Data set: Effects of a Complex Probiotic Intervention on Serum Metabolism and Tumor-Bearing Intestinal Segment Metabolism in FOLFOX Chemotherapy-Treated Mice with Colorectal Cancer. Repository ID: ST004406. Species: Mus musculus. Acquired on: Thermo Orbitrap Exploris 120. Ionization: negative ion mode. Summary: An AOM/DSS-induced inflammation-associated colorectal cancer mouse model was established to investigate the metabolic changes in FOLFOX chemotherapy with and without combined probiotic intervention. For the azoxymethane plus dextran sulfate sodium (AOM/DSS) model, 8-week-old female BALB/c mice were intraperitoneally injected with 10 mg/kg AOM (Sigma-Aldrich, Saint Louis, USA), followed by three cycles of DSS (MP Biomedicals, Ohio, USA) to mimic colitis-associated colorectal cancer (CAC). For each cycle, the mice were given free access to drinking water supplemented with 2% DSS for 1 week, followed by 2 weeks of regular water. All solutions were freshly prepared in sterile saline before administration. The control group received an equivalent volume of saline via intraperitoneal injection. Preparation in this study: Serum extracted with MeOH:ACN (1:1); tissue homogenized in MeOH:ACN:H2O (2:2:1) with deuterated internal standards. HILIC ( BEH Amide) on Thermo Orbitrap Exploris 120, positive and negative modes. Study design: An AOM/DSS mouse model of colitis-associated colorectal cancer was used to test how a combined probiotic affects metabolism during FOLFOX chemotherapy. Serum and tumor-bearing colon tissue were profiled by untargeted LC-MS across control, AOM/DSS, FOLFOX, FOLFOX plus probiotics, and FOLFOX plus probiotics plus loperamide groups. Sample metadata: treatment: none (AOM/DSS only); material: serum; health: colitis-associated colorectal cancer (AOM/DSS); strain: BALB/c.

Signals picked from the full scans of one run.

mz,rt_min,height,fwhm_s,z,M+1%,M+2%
180.033,0.75,1.0e6,10,-,-,-
901.540,0.75,6.8e5,25,-,-,-
140.010,0.75,4.9e5,5,-,-,-
315.082,0.75,3.2e5,3,-,-,-
321.137,0.75,2.9e5,9,-,-,-
537.287,0.75,2.2e5,4,-,-,-
253.055,0.75,2.0e5,11,-,-,-
751.440,0.76,6.6e5,16,1,45,-
233.021,0.76,2.1e5,3,-,-,-
777.455,0.76,2.0e5,25,-,-,-
920.637,0.76,1.6e5,3,-,-,-
766.460,0.76,1.6e5,13,-,-,-
355.284,0.76,1.5e5,3,-,-,-
486.232,0.76,9.8e4,5,-,-,-
896.597,0.77,4.8e5,11,-,-,-
870.577,0.77,4.0e5,9,1,84,-
217.047,0.77,3.8e5,5,-,-,-
127.001,0.77,3.0e5,14,-,-,-
778.534,0.77,2.6e5,9,1,56,-
281.138,0.77,2.2e5,5,-,-,-
791.471,0.77,1.4e5,17,-,-,-
850.599,0.77,1.4e5,9,-,-,-
93.841,0.77,1.2e5,8,-,-,-
824.578,0.77,1.1e5,4,-,-,-
211.133,0.78,5.2e5,5,-,-,-
868.564,0.78,4.6e5,9,-,-,-
389.180,0.78,2.6e5,4,-,-,-
245.042,0.78,2.5e5,5,-,-,-
199.133,0.78,2.2e5,6,-,-,-
867.548,0.78,1.6e5,13,-,-,-
231.076,0.78,1.5e5,12,-,-,-
241.038,0.78,1.4e5,19,-,-,-
858.579,0.78,1.4e5,7,-,-,-
942.541,0.78,1.4e5,9,-,-,-
930.562,0.78,1.2e5,4,-,-,-
297.152,0.78,9.5e4,7,-,-,-
513.269,0.79,6.4e5,7,1,28,-
335.221,0.79,5.7e5,7,1,24,-
926.565,0.79,2.4e5,9,-,-,-
765.525,0.79,2.2e5,9,-,-,-
860.600,0.79,2.2e5,9,-,-,-
149.944,0.79,1.5e5,23,-,-,-
143.991,0.79,1.2e5,9,-,-,-
741.524,0.79,1.1e5,3,-,-,-
134.894,0.79,1.1e5,4,-,-,-
254.062,0.79,1.0e5,7,-,-,-
315.216,0.80,5.0e5,6,-,-,-
832.564,0.80,2.4e5,11,-,-,-
271.154,0.80,1.8e5,5,-,-,-
860.533,0.80,1.7e5,21,-,-,-
207.059,0.80,1.6e5,5,-,-,-
641.088,0.80,1.4e5,23,-,-,-
982.596,0.80,1.4e5,7,-,-,-
279.082,0.80,1.2e5,7,-,-,-
954.561,0.80,1.2e5,4,-,-,-
874.611,0.81,6.3e5,11,1,35,-
278.051,0.81,6.1e5,10,-,-,-
218.045,0.81,6.0e5,15,-,-,-
834.582,0.81,3.9e5,11,1,52,22
267.060,0.81,2.5e5,9,-,-,-
235.045,0.81,2.4e5,10,-,-,-
892.563,0.81,2.2e5,10,1,73,-
137.035,0.81,1.4e5,4,-,-,-
165.019,0.81,1.4e5,17,-,-,-
79.957,0.81,1.2e5,17,-,-,-
252.071,0.81,1.2e5,13,-,-,-
255.046,0.82,1.9e6,25,-,-,-
253.030,0.82,3.4e5,20,-,-,-
583.310,0.82,2.9e5,3,-,-,-
405.263,0.82,2.8e5,3,-,-,-
465.284,0.82,2.6e5,3,-,-,-
239.091,0.82,1.8e5,3,-,-,-
956.576,0.82,1.6e5,6,1,57,-
894.576,0.82,1.5e5,10,-,-,-
341.268,0.83,9.8e5,3,-,-,-
89.013,0.83,6.8e5,14,-,-,-
359.188,0.83,6.5e5,3,-,-,-
375.183,0.83,6.0e5,3,-,-,-
369.227,0.83,4.6e5,6,-,-,-
236.004,0.83,3.0e5,21,-,-,-
897.602,0.83,2.8e5,9,-,-,-
135.066,0.83,2.6e5,4,-,-,-
869.565,0.83,2.3e5,11,-,-,-
87.014,0.83,1.7e5,14,-,-,-
361.235,0.83,1.5e5,5,-,-,-
362.076,0.83,1.1e5,12,-,-,-
134.865,0.83,1.1e5,7,-,-,-
118.992,0.83,9.5e4,5,-,-,-
169.011,0.85,1.8e6,15,1,6,-
339.253,0.85,1.0e6,3,-,-,-
331.190,0.85,3.2e5,3,-,-,-
281.070,0.85,2.9e5,11,-,-,-
195.087,0.85,2.6e5,5,-,-,-
261.024,0.85,2.5e5,9,-,-,-
143.071,0.85,2.1e5,3,-,-,-
595.492,0.85,1.4e5,5,-,-,-
378.175,0.85,1.4e5,3,-,-,-
389.289,0.85,1.3e5,24,-,-,-
897.666,0.85,1.0e5,4,-,-,-
467.373,0.85,9.5e4,3,-,-,-
970.536,0.85,8.2e4,4,-,-,-
266.059,0.86,1.1e6,12,-,-,-
228.160,0.86,1.0e6,2,-,-,-
212.980,0.86,8.8e5,8,-,-,-
174.055,0.86,6.3e5,3,-,-,-
171.986,0.86,5.8e5,8,-,-,-
184.985,0.86,4.5e5,15,-,-,-
325.237,0.86,3.5e5,2,-,-,-
272.992,0.86,2.9e5,9,-,-,-
899.680,0.86,2.7e5,11,1,57,-
250.056,0.86,1.8e5,10,-,-,-
300.986,0.86,1.7e5,5,-,-,-
465.357,0.86,1.3e5,5,-,-,-
170.996,0.86,1.3e5,7,-,-,-
920.596,0.86,1.1e5,7,-,-,-
367.211,0.86,1.0e5,8,-,-,-
203.947,0.86,8.2e4,5,-,-,-
200.128,0.87,9.2e5,18,1,14,-
257.077,0.87,6.3e5,6,-,-,-
244.997,0.87,5.5e5,15,-,-,-
345.093,0.87,4.1e5,5,-,-,-
320.072,0.87,2.9e5,5,-,-,-
327.253,0.87,2.3e5,3,-,-,-
187.959,0.87,2.2e5,8,-,-,-
307.004,0.87,2.1e5,6,-,-,-
399.183,0.87,1.6e5,3,-,-,-
257.014,0.87,1.3e5,6,-,-,-
898.614,0.87,1.2e5,6,-,-,-
322.978,0.87,1.2e5,3,-,-,-
299.185,0.87,1.1e5,4,-,-,-
248.079,0.87,1.0e5,8,-,-,-
228.992,0.87,9.1e4,5,-,-,-
254.014,0.88,6.8e5,20,-,-,-
887.558,0.88,1.7e5,26,-,-,-
229.019,0.88,1.4e5,14,-,-,-
293.052,0.88,1.3e5,5,-,-,-
787.537,0.88,1.2e5,11,-,-,-
263.967,0.88,9.5e4,7,-,-,-
793.534,0.88,8.9e4,3,-,-,-
173.118,0.89,8.8e5,4,-,-,-
259.190,0.89,2.8e5,3,-,-,-
555.315,0.89,2.4e5,3,-,-,-
294.929,0.89,2.2e5,11,-,-,-
484.274,0.89,1.3e5,19,-,-,-
82.954,0.89,9.3e4,21,-,-,-
808.568,0.89,9.2e4,8,-,-,-
377.196,0.89,8.8e4,4,-,-,-
619.282,0.89,8.1e4,14,-,-,-
248.972,0.89,8.0e4,13,-,-,-
377.268,0.90,2.9e5,5,-,-,-
501.282,0.90,2.1e5,3,-,-,-
296.926,0.90,1.8e5,11,-,-,-
930.591,0.90,1.8e5,7,-,-,-
124.971,0.90,1.0e5,15,-,-,-
389.106,0.90,9.6e4,6,-,-,-
329.010,0.90,8.9e4,5,-,-,-
283.041,0.90,7.7e4,3,-,-,-
479.300,0.91,5.6e5,3,1,35,-
611.304,0.91,2.9e5,3,-,-,-
487.271,0.91,2.2e5,4,-,-,-
473.287,0.91,2.1e5,4,-,-,-
627.278,0.91,1.4e5,3,-,-,-
490.983,0.91,1.4e5,5,-,-,-
972.598,0.91,1.3e5,3,-,-,-
383.014,0.91,1.2e5,6,-,-,-
377.052,0.91,1.2e5,7,-,-,-
389.031,0.91,1.2e5,5,-,-,-
392.006,0.91,1.2e5,6,-,-,-
112.051,0.91,1.1e5,24,-,-,-
118.992,0.91,1.0e5,16,-,-,-
411.009,0.91,9.8e4,3,-,-,-
458.989,0.91,9.5e4,4,-,-,-
833.513,0.91,8.6e4,9,-,-,-
154.025,0.92,1.7e6,7,1,6,-
956.604,0.92,1.3e6,5,1,43,22
982.621,0.92,1.2e6,6,1,62,34
279.034,0.92,8.5e5,11,-,-,-
669.019,0.92,6.9e5,4,1,17,-
323.002,0.92,6.1e5,7,-,-,-
533.976,0.92,4.9e5,6,-,-,-
527.048,0.92,4.4e5,5,-,-,-
543.022,0.92,4.1e5,5,-,-,-
978.589,0.92,3.9e5,7,1,62,-
121.999,0.92,3.6e5,7,-,-,-
1006.619,0.92,3.0e5,6,1,58,-
229.143,0.92,2.9e5,16,-,-,-
456.991,0.92,2.1e5,5,-,-,-
738.023,0.92,1.9e5,5,-,-,-
889.039,0.92,1.8e5,4,-,-,-
296.956,0.92,1.3e5,4,-,-,-
857.091,0.92,1.3e5,3,-,-,-
130.087,0.92,1.2e5,21,-,-,-
1174.611,0.92,1.1e5,4,-,-,-
832.606,0.92,9.4e4,5,-,-,-
124.040,0.92,8.9e4,14,-,-,-
637.071,0.93,1.4e6,4,1,24,-
518.002,0.93,1.2e6,5,1,15,9
502.028,0.93,6.8e5,6,1,17,-
297.982,0.93,6.5e5,9,-,-,-
139.002,0.93,3.8e5,7,-,-,-
